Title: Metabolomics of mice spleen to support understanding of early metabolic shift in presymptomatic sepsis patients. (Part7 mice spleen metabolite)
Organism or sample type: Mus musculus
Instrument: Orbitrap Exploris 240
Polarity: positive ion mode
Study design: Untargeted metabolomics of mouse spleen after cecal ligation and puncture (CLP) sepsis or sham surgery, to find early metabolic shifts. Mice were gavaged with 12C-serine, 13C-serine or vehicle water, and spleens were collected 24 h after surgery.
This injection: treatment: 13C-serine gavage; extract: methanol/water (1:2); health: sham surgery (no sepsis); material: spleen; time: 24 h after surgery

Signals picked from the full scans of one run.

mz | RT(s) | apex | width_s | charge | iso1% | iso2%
463.774 | 378 | 4.0e5 | 3 | - | - | -
643.382 | 378 | 2.8e5 | 8 | - | - | -
788.324 | 378 | 2.6e5 | 3 | - | - | -
324.190 | 378 | 1.3e6 | 7 | 1 | 17 | -
403.713 | 378 | 1.2e6 | 3 | - | - | -
430.303 | 378 | 8.5e5 | 3 | - | - | -
777.333 | 378 | 5.7e5 | 3 | 2 | 83 | -
786.430 | 378 | 3.5e5 | 3 | - | - | -
346.713 | 378 | 3.4e5 | 3 | - | - | -
637.857 | 378 | 3.4e5 | 5 | 2 | 61 | -
700.839 | 379 | 2.6e6 | 3 | 2 | 76 | -
467.562 | 379 | 2.5e6 | 3 | 3 | 102 | -
213.160 | 379 | 2.0e6 | 3 | - | - | -
658.690 | 379 | 1.5e6 | 3 | 3 | 109 | -
532.371 | 379 | 1.3e6 | 3 | - | - | -
552.337 | 379 | 1.2e6 | 3 | - | - | -
132.102 | 379 | 1.2e6 | 3 | - | - | -
441.788 | 379 | 9.2e5 | 3 | 2 | 52 | -
331.095 | 379 | 8.9e5 | 2 | - | - | -
185.165 | 379 | 8.4e5 | 3 | - | - | -
232.167 | 379 | 8.0e5 | 3 | - | - | -
269.126 | 379 | 7.0e5 | 3 | - | - | -
538.324 | 379 | 6.4e5 | 3 | - | - | -
743.457 | 379 | 4.6e5 | 3 | - | - | -
227.175 | 379 | 3.8e5 | 5 | - | - | -
548.269 | 379 | 3.5e5 | 3 | - | - | -
456.318 | 379 | 3.4e5 | 3 | - | - | -
687.369 | 379 | 3.1e5 | 4 | - | - | -
709.400 | 379 | 2.9e5 | 3 | - | - | -
535.323 | 379 | 2.7e5 | 3 | - | - | -
617.860 | 379 | 2.5e5 | 5 | - | - | -
380.218 | 380 | 2.5e6 | 3 | - | - | -
295.165 | 380 | 2.1e6 | 3 | - | - | -
492.298 | 380 | 1.8e6 | 3 | 2 | 38 | -
330.142 | 380 | 1.7e6 | 3 | - | - | -
665.321 | 380 | 1.6e6 | 3 | 2 | 90 | -
381.729 | 380 | 1.5e6 | 3 | 2 | 41 | -
665.109 | 380 | 1.4e6 | 3 | - | - | -
665.359 | 380 | 1.3e6 | 3 | - | - | -
496.276 | 380 | 1.1e6 | 3 | 3 | 90 | -
664.858 | 380 | 9.4e5 | 3 | - | - | -
574.835 | 380 | 9.3e5 | 3 | 2 | 71 | -
673.093 | 380 | 8.7e5 | 3 | 2 | 47 | -
766.110 | 380 | 8.7e5 | 3 | 3 | 126 | -
187.108 | 380 | 7.6e5 | 5 | - | - | -
467.225 | 380 | 7.6e5 | 3 | - | - | -
528.293 | 380 | 6.7e5 | 3 | - | - | -
390.212 | 380 | 6.5e5 | 3 | - | - | -
575.085 | 380 | 6.5e5 | 3 | - | - | -
886.141 | 380 | 6.3e5 | 3 | 3 | 151 | -
73.319 | 380 | 5.9e5 | 3 | - | - | -
665.610 | 380 | 5.1e5 | 3 | - | - | -
599.376 | 380 | 5.0e5 | 3 | - | - | -
896.788 | 380 | 4.2e5 | 3 | 3 | 122 | -
211.144 | 380 | 3.5e5 | 5 | - | - | -
579.312 | 380 | 3.3e5 | 3 | 3 | 123 | -
289.116 | 380 | 3.0e5 | 3 | - | - | -
621.360 | 380 | 2.5e5 | 4 | - | - | -
557.946 | 380 | 2.6e6 | 3 | 3 | 77 | -
467.286 | 380 | 1.7e6 | 3 | - | - | -
452.730 | 380 | 1.7e6 | 3 | 2 | 49 | -
486.569 | 380 | 1.7e6 | 3 | 3 | 67 | -
729.349 | 380 | 1.6e6 | 3 | 2 | 99 | -
443.883 | 380 | 1.4e6 | 3 | 3 | 88 | -
527.892 | 380 | 1.3e6 | 3 | - | - | -
269.095 | 380 | 1.2e6 | 3 | - | - | -
528.093 | 380 | 1.1e6 | 3 | - | - | -
527.692 | 380 | 9.2e5 | 3 | - | - | -
836.416 | 380 | 8.5e5 | 3 | 2 | 99 | -
353.722 | 380 | 8.4e5 | 3 | - | - | -
673.343 | 380 | 7.4e5 | 3 | - | - | -
907.826 | 380 | 7.4e5 | 3 | 3 | 189 | -
338.148 | 380 | 7.0e5 | 5 | - | - | -
477.790 | 380 | 6.9e5 | 3 | - | - | -
432.282 | 380 | 6.8e5 | 3 | - | - | -
781.771 | 380 | 6.8e5 | 3 | 3 | 186 | -
316.223 | 380 | 5.2e5 | 3 | - | - | -
672.843 | 380 | 5.0e5 | 3 | - | - | -
475.278 | 380 | 4.9e5 | 3 | - | - | -
545.297 | 380 | 4.4e5 | 4 | - | - | -
586.830 | 380 | 3.8e5 | 3 | - | - | -
685.380 | 380 | 3.5e5 | 5 | - | - | -
612.362 | 380 | 3.1e5 | 3 | - | - | -
183.102 | 380 | 3.0e5 | 5 | - | - | -
574.641 | 381 | 2.4e6 | 3 | 3 | 81 | -
130.159 | 381 | 1.9e6 | 3 | - | - | -
397.261 | 381 | 1.8e6 | 3 | 2 | 44 | -
693.831 | 381 | 1.7e6 | 3 | 2 | 84 | -
292.129 | 381 | 1.7e6 | 3 | - | - | -
259.105 | 381 | 1.4e6 | 3 | - | - | -
546.267 | 381 | 1.3e6 | 3 | 2 | 58 | -
462.890 | 381 | 1.2e6 | 3 | 3 | 76 | -
481.751 | 381 | 1.0e6 | 2 | - | - | -
393.213 | 381 | 4.8e5 | 4 | - | - | -
421.281 | 381 | 4.1e5 | 3 | - | - | -
385.245 | 381 | 3.8e5 | 2 | - | - | -
417.217 | 381 | 3.7e5 | 5 | - | - | -
330.202 | 381 | 3.7e5 | 4 | - | - | -
418.265 | 381 | 2.9e5 | 3 | - | - | -
564.797 | 381 | 2.8e5 | 3 | - | - | -
687.117 | 381 | 2.7e5 | 2 | - | - | -
172.133 | 381 | 2.5e5 | 3 | - | - | -
621.805 | 382 | 2.4e6 | 3 | 2 | 72 | -
662.867 | 382 | 2.1e6 | 3 | 2 | 120 | -
327.201 | 382 | 1.5e6 | 3 | - | - | -
699.131 | 382 | 1.1e6 | 3 | - | - | -
627.834 | 382 | 8.9e5 | 3 | - | - | -
199.144 | 382 | 8.2e5 | 3 | - | - | -
698.881 | 382 | 6.0e5 | 3 | 2 | 128 | -
667.735 | 382 | 5.4e5 | 2 | - | - | -
883.486 | 382 | 5.1e5 | 3 | 3 | 145 | -
530.896 | 382 | 3.5e5 | 3 | - | - | -
419.225 | 382 | 2.8e5 | 3 | - | - | -
668.363 | 382 | 2.6e5 | 3 | - | - | -
319.140 | 382 | 2.0e6 | 3 | - | - | -
287.137 | 382 | 8.5e5 | 2 | - | - | -
261.127 | 382 | 8.5e5 | 5 | - | - | -
657.430 | 382 | 6.8e5 | 3 | - | - | -
569.580 | 382 | 4.4e5 | 2 | - | - | -
451.212 | 382 | 3.3e5 | 3 | - | - | -
329.150 | 383 | 2.5e6 | 3 | - | - | -
433.879 | 383 | 2.2e6 | 3 | 3 | 84 | -
757.381 | 383 | 2.0e6 | 3 | 2 | 84 | -
188.152 | 383 | 1.6e6 | 3 | - | - | -
333.156 | 383 | 1.5e6 | 3 | - | - | -
272.186 | 383 | 1.2e6 | 3 | - | - | -
483.293 | 383 | 9.8e5 | 3 | - | - | -
723.732 | 383 | 9.5e5 | 3 | 3 | 124 | -
384.549 | 383 | 8.3e5 | 3 | 3 | 69 | -
684.876 | 383 | 7.7e5 | 3 | - | - | -
685.126 | 383 | 6.9e5 | 3 | - | - | -
262.119 | 383 | 6.6e5 | 3 | - | - | -
404.193 | 383 | 5.7e5 | 3 | - | - | -
495.769 | 383 | 5.6e5 | 3 | - | - | -
235.111 | 383 | 5.1e5 | 3 | - | - | -
684.625 | 383 | 5.0e5 | 3 | - | - | -
512.918 | 383 | 5.0e5 | 5 | 3 | 67 | -
253.164 | 383 | 4.3e5 | 3 | - | - | -
596.791 | 383 | 3.4e5 | 3 | - | - | -
416.212 | 383 | 2.7e5 | 3 | - | - | -
548.302 | 383 | 2.6e5 | 3 | - | - | -
601.319 | 384 | 8.5e5 | 3 | 2 | 83 | -
601.569 | 384 | 8.1e5 | 2 | - | - | -
801.423 | 384 | 6.9e5 | 3 | 3 | 109 | -
737.047 | 384 | 6.2e5 | 3 | - | - | -
332.218 | 384 | 5.7e5 | 3 | - | - | -
811.449 | 384 | 5.6e5 | 3 | 2 | 83 | -
354.200 | 384 | 3.8e5 | 7 | - | - | -
756.083 | 384 | 3.5e5 | 3 | - | - | -
737.381 | 384 | 3.0e5 | 3 | - | - | -
760.404 | 384 | 2.9e5 | 5 | 3 | 100 | -
295.129 | 384 | 2.7e6 | 3 | 1 | 16 | -
202.084 | 384 | 2.5e6 | 3 | - | - | -
960.849 | 384 | 1.5e6 | 3 | 3 | 92 | -
121.065 | 384 | 1.3e6 | 3 | - | - | -
576.913 | 384 | 1.1e6 | 3 | - | - | -
577.113 | 384 | 1.1e6 | 3 | - | - | -
583.351 | 384 | 1.0e6 | 3 | 3 | 100 | -
439.267 | 384 | 9.8e5 | 3 | - | - | -
576.712 | 384 | 6.6e5 | 3 | - | - | -
726.384 | 384 | 6.6e5 | 3 | - | - | -
726.635 | 384 | 5.6e5 | 3 | - | - | -
458.308 | 384 | 4.0e5 | 3 | - | - | -
734.619 | 384 | 3.2e5 | 3 | - | - | -
726.133 | 384 | 3.0e5 | 3 | - | - | -
734.369 | 384 | 3.0e5 | 3 | - | - | -
346.233 | 384 | 2.8e5 | 3 | - | - | -
692.361 | 385 | 1.9e6 | 3 | 1 | 37 | -
413.761 | 385 | 1.4e6 | 3 | - | - | -
301.119 | 385 | 1.2e6 | 3 | - | - | -
149.074 | 385 | 1.0e6 | 3 | - | - | -
279.137 | 385 | 8.2e5 | 3 | - | - | -
581.790 | 385 | 6.0e5 | 3 | 2 | 64 | -
590.311 | 385 | 5.3e5 | 3 | - | - | -
371.229 | 386 | 1.8e6 | 3 | 1 | 20 | -
306.145 | 386 | 1.4e6 | 4 | - | - | -
412.259 | 386 | 1.2e6 | 3 | 3 | 80 | -
402.233 | 386 | 1.0e6 | 3 | - | - | -
594.021 | 386 | 7.9e5 | 3 | 3 | 114 | -
393.211 | 386 | 7.8e5 | 5 | - | - | -
661.861 | 386 | 4.7e5 | 3 | - | - | -
366.202 | 386 | 4.6e5 | 7 | - | - | -
635.833 | 386 | 4.5e5 | 3 | - | - | -
326.207 | 386 | 4.2e5 | 3 | - | - | -
318.203 | 386 | 2.7e5 | 5 | - | - | -
390.740 | 386 | 1.1e6 | 3 | 2 | 39 | -
514.731 | 386 | 9.3e5 | 3 | - | - | -
347.171 | 386 | 4.7e5 | 3 | - | - | -
636.084 | 386 | 3.3e5 | 2 | - | - | -
202.078 | 387 | 2.3e6 | 7 | 1 | 11 | -
530.273 | 387 | 2.1e6 | 3 | 3 | 79 | -
794.906 | 387 | 2.0e6 | 3 | 1 | 51 | -
303.131 | 387 | 1.5e6 | 3 | - | - | -
317.147 | 387 | 1.2e6 | 3 | - | - | -
877.205 | 387 | 1.2e6 | 3 | 2 | 62 | -
491.240 | 387 | 1.2e6 | 2 | 3 | 70 | -
724.393 | 387 | 1.1e6 | 3 | 2 | 58 | -
724.143 | 387 | 1.1e6 | 3 | 1 | 58 | -
763.398 | 387 | 1.1e6 | 3 | - | - | -
742.648 | 387 | 1.1e6 | 3 | 2 | 69 | -
876.954 | 387 | 1.0e6 | 3 | 2 | 102 | -
742.394 | 387 | 9.4e5 | 3 | 2 | 111 | -
512.583 | 387 | 6.8e5 | 3 | - | - | -
203.086 | 387 | 6.2e5 | 7 | - | - | -
876.703 | 387 | 6.1e5 | 3 | - | - | -
507.291 | 387 | 6.1e5 | 3 | - | - | -
642.665 | 387 | 5.6e5 | 2 | 1 | 53 | -
805.897 | 387 | 5.6e5 | 3 | 2 | 64 | -
705.390 | 387 | 5.2e5 | 3 | 3 | 150 | -
85.326 | 387 | 5.2e5 | 3 | - | - | -
579.716 | 387 | 5.1e5 | 3 | - | - | -
524.951 | 387 | 5.1e5 | 3 | - | - | -
736.857 | 387 | 4.9e5 | 3 | - | - | -
717.836 | 387 | 4.9e5 | 3 | - | - | -
701.966 | 387 | 4.4e5 | 3 | - | - | -
796.408 | 387 | 3.9e5 | 3 | - | - | -
794.408 | 387 | 3.4e5 | 7 | - | - | -
537.600 | 387 | 3.4e5 | 3 | - | - | -
701.766 | 387 | 3.2e5 | 3 | - | - | -
724.643 | 388 | 1.6e6 | 3 | - | - | -
596.834 | 388 | 1.5e6 | 3 | - | - | -
596.584 | 388 | 1.2e6 | 3 | 2 | 83 | -
644.340 | 388 | 1.1e6 | 4 | 2 | 62 | -
652.854 | 388 | 1.1e6 | 4 | 2 | 59 | -
421.256 | 388 | 9.8e5 | 2 | - | - | -
256.115 | 388 | 9.1e5 | 3 | - | - | -
316.223 | 388 | 8.5e5 | 4 | - | - | -
334.140 | 388 | 8.0e5 | 3 | - | - | -
583.835 | 388 | 7.5e5 | 3 | - | - | -
600.823 | 388 | 5.2e5 | 3 | - | - | -
600.023 | 388 | 4.6e5 | 3 | - | - | -
583.377 | 388 | 3.9e5 | 6 | 2 | 92 | -
802.768 | 388 | 3.4e5 | 6 | - | - | -
467.562 | 388 | 7.0e5 | 3 | 3 | 106 | -
567.290 | 388 | 6.7e5 | 3 | - | - | -
583.584 | 388 | 6.6e5 | 3 | - | - | -
700.839 | 388 | 4.5e5 | 3 | - | - | -
513.276 | 388 | 4.4e5 | 3 | - | - | -
71.036 | 388 | 4.4e5 | 3 | - | - | -
346.137 | 388 | 3.9e5 | 3 | - | - | -
612.321 | 388 | 3.9e5 | 3 | 3 | 80 | -
777.776 | 388 | 3.3e5 | 3 | 3 | 141 | -
314.090 | 389 | 2.6e6 | 3 | 1 | 13 | -
573.817 | 389 | 2.3e6 | 3 | 2 | 67 | -
159.092 | 389 | 1.4e6 | 3 | - | - | -
605.181 | 389 | 1.2e6 | 3 | - | - | -
520.314 | 389 | 1.1e6 | 3 | - | - | -
818.789 | 389 | 9.9e5 | 3 | 3 | 105 | -
117.070 | 389 | 7.1e5 | 4 | - | - | -
671.400 | 389 | 6.4e5 | 3 | 3 | 92 | -
324.156 | 389 | 4.0e5 | 3 | - | - | -
440.250 | 389 | 3.8e5 | 3 | - | - | -
769.153 | 389 | 3.1e5 | 3 | - | - | -
614.594 | 389 | 2.6e5 | 4 | - | - | -
356.162 | 390 | 1.4e6 | 3 | - | - | -
748.134 | 390 | 1.1e6 | 3 | 2 | 45 | -
538.269 | 390 | 9.7e5 | 3 | - | - | -
185.128 | 390 | 9.7e5 | 3 | - | - | -
559.671 | 390 | 7.9e5 | 3 | - | - | -
747.884 | 390 | 6.1e5 | 3 | 2 | 127 | -
316.127 | 390 | 5.7e5 | 3 | - | - | -
150.058 | 390 | 3.4e5 | 3 | - | - | -
205.083 | 390 | 3.3e5 | 5 | - | - | -
350.172 | 390 | 3.1e5 | 4 | - | - | -
732.368 | 390 | 2.7e5 | 3 | - | - | -
227.175 | 390 | 2.6e6 | 3 | 1 | 13 | -
528.936 | 390 | 2.5e6 | 3 | 3 | 86 | -
373.281 | 390 | 1.1e6 | 3 | - | - | -
569.377 | 390 | 1.1e6 | 3 | - | - | -
438.551 | 390 | 1.1e6 | 3 | 3 | 71 | -
657.323 | 390 | 1.1e6 | 3 | 1 | 25 | -
776.103 | 390 | 7.1e5 | 3 | 3 | 135 | -
600.337 | 390 | 7.1e5 | 3 | - | - | -
792.900 | 390 | 6.9e5 | 3 | 2 | 87 | -
421.212 | 390 | 4.6e5 | 3 | - | - | -
393.693 | 390 | 3.9e5 | 3 | - | - | -
104.053 | 390 | 3.6e5 | 3 | - | - | -
799.781 | 390 | 3.1e5 | 3 | 3 | 122 | -
524.812 | 390 | 2.9e5 | 3 | - | - | -
646.034 | 391 | 2.2e6 | 3 | 3 | 93 | -
387.260 | 391 | 1.8e6 | 3 | - | - | -
309.145 | 391 | 1.2e6 | 2 | - | - | -
533.348 | 391 | 1.1e6 | 3 | 2 | 59 | -
790.660 | 391 | 9.7e5 | 4 | 2 | 58 | -
540.282 | 391 | 8.6e5 | 3 | - | - | -
320.124 | 391 | 8.0e5 | 3 | - | - | -
632.729 | 391 | 5.7e5 | 3 | - | - | -
790.410 | 391 | 5.5e5 | 3 | 2 | 146 | -
632.931 | 391 | 5.1e5 | 3 | - | - | -
409.242 | 391 | 4.2e5 | 3 | - | - | -
666.429 | 391 | 3.2e5 | 3 | - | - | -
674.404 | 391 | 2.7e5 | 3 | 2 | 110 | -
401.287 | 392 | 2.0e6 | 3 | - | - | -
166.086 | 392 | 1.1e6 | 3 | - | - | -
72.081 | 392 | 9.5e5 | 4 | - | - | -
618.098 | 392 | 8.4e5 | 3 | 2 | 49 | -
666.097 | 392 | 8.1e5 | 3 | 2 | 44 | -
617.847 | 392 | 6.8e5 | 3 | 2 | 88 | -
823.460 | 392 | 6.1e5 | 3 | 3 | 144 | -
174.149 | 392 | 5.7e5 | 3 | - | - | -
446.260 | 392 | 5.7e5 | 3 | - | - | -
528.683 | 392 | 5.1e5 | 3 | - | - | -
627.311 | 392 | 3.0e5 | 3 | - | - | -
642.833 | 392 | 2.6e6 | 3 | 2 | 39 | -
614.076 | 392 | 2.0e6 | 3 | 2 | 38 | -
642.583 | 392 | 1.9e6 | 3 | 2 | 82 | -
770.668 | 392 | 1.8e6 | 3 | 1 | 58 | -
613.826 | 392 | 1.7e6 | 3 | 2 | 82 | -
451.219 | 392 | 1.4e6 | 7 | 1 | 26 | -
818.099 | 392 | 9.8e5 | 3 | 3 | 117 | -
694.852 | 392 | 9.0e5 | 3 | 2 | 45 | -
856.441 | 392 | 8.9e5 | 3 | 3 | 117 | -
616.936 | 392 | 8.0e5 | 3 | - | - | -
617.137 | 392 | 8.0e5 | 3 | - | - | -
702.838 | 392 | 7.8e5 | 3 | - | - | -
702.587 | 392 | 6.5e5 | 3 | 2 | 80 | -
694.603 | 392 | 6.4e5 | 3 | 2 | 116 | -
665.847 | 392 | 6.2e5 | 3 | 2 | 102 | -
674.081 | 392 | 6.2e5 | 3 | - | - | -
616.735 | 392 | 5.3e5 | 3 | - | - | -
673.830 | 392 | 5.2e5 | 3 | 2 | 96 | -
617.338 | 392 | 5.2e5 | 3 | - | - | -
528.884 | 392 | 4.9e5 | 3 | - | - | -
551.688 | 392 | 4.9e5 | 3 | - | - | -
449.240 | 392 | 4.8e5 | 3 | - | - | -
528.482 | 392 | 4.7e5 | 3 | - | - | -
392.218 | 392 | 4.4e5 | 4 | - | - | -
76.624 | 392 | 4.4e5 | 3 | - | - | -
926.136 | 392 | 4.2e5 | 3 | - | - | -
718.040 | 392 | 4.0e5 | 3 | - | - | -
76.568 | 392 | 3.9e5 | 3 | - | - | -
551.888 | 392 | 3.9e5 | 3 | - | - | -
937.116 | 392 | 3.3e5 | 3 | - | - | -
473.201 | 392 | 3.2e5 | 5 | - | - | -
703.338 | 392 | 3.2e5 | 3 | - | - | -
887.459 | 392 | 3.1e5 | 3 | 3 | 168 | -
837.177 | 392 | 2.8e5 | 3 | - | - | -
898.438 | 392 | 2.5e5 | 3 | - | - | -
274.176 | 393 | 1.3e6 | 3 | - | - | -
320.161 | 393 | 1.1e6 | 3 | - | - | -
631.717 | 393 | 8.3e5 | 3 | 3 | 109 | -
485.252 | 393 | 6.4e5 | 3 | - | - | -
381.724 | 393 | 6.0e5 | 4 | 2 | 53 | -
503.325 | 393 | 5.0e5 | 3 | - | - | -
608.821 | 393 | 4.1e5 | 3 | - | - | -
372.202 | 393 | 3.8e5 | 2 | - | - | -
617.539 | 393 | 3.6e5 | 3 | - | - | -
591.305 | 393 | 2.9e5 | 4 | - | - | -
471.221 | 393 | 2.7e5 | 3 | - | - | -
445.782 | 393 | 2.5e5 | 3 | - | - | -
285.124 | 394 | 1.3e6 | 3 | - | - | -
164.074 | 394 | 1.0e6 | 3 | - | - | -
347.171 | 394 | 9.4e5 | 3 | - | - | -
580.293 | 394 | 8.6e5 | 3 | 3 | 83 | -
369.153 | 394 | 7.6e5 | 3 | - | - | -
554.986 | 394 | 6.6e5 | 3 | - | - | -
345.213 | 394 | 4.0e5 | 5 | - | - | -
802.417 | 394 | 2.6e5 | 3 | - | - | -
120.081 | 394 | 2.4e6 | 3 | - | - | -
332.218 | 394 | 1.9e6 | 3 | - | - | -
334.176 | 394 | 1.7e6 | 3 | - | - | -
651.917 | 394 | 1.6e6 | 3 | 2 | 61 | -
132.102 | 394 | 1.5e6 | 3 | - | - | -
253.152 | 394 | 1.4e6 | 3 | - | - | -
434.947 | 394 | 1.3e6 | 3 | 3 | 76 | -
364.187 | 394 | 7.7e5 | 12 | 1 | 27 | -
575.778 | 394 | 6.3e5 | 3 | 2 | 73 | -
557.649 | 394 | 5.1e5 | 3 | - | - | -
201.123 | 394 | 4.1e5 | 9 | - | - | -
540.259 | 395 | 1.7e6 | 3 | 2 | 56 | -
130.086 | 395 | 9.1e5 | 3 | - | - | -
738.650 | 395 | 7.2e5 | 3 | - | - | -
483.238 | 395 | 6.5e5 | 3 | - | - | -
582.379 | 395 | 6.0e5 | 2 | - | - | -
656.350 | 395 | 5.2e5 | 3 | 2 | 74 | -
551.323 | 395 | 4.9e5 | 3 | - | - | -
774.172 | 395 | 4.6e5 | 3 | - | - | -
327.137 | 395 | 4.3e5 | 4 | - | - | -
619.742 | 395 | 4.0e5 | 3 | - | - | -
619.539 | 395 | 3.1e5 | 3 | - | - | -
318.202 | 395 | 2.9e5 | 5 | - | - | -
267.168 | 396 | 1.8e6 | 3 | - | - | -
86.096 | 396 | 1.7e6 | 3 | - | - | -
458.309 | 396 | 8.8e5 | 5 | - | - | -
377.185 | 396 | 7.3e5 | 3 | - | - | -
738.400 | 396 | 7.0e5 | 3 | 2 | 65 | -
295.165 | 396 | 6.1e5 | 3 | - | - | -
302.207 | 396 | 4.8e5 | 3 | - | - | -
399.260 | 396 | 4.4e5 | 5 | - | - | -
491.799 | 396 | 4.3e5 | 3 | 2 | 71 | -
618.300 | 396 | 4.0e5 | 3 | - | - | -
738.148 | 396 | 3.5e5 | 3 | - | - | -
256.166 | 396 | 2.1e6 | 3 | - | - | -
257.150 | 396 | 1.8e6 | 3 | 1 | 11 | -
699.417 | 396 | 1.7e6 | 3 | 2 | 94 | -
415.219 | 396 | 1.4e6 | 3 | 1 | 19 | -
655.396 | 396 | 1.3e6 | 3 | 3 | 102 | -
644.909 | 396 | 1.2e6 | 3 | 2 | 68 | -
650.706 | 396 | 1.2e6 | 3 | 3 | 119 | -
430.275 | 396 | 1.0e6 | 3 | 3 | 58 | -
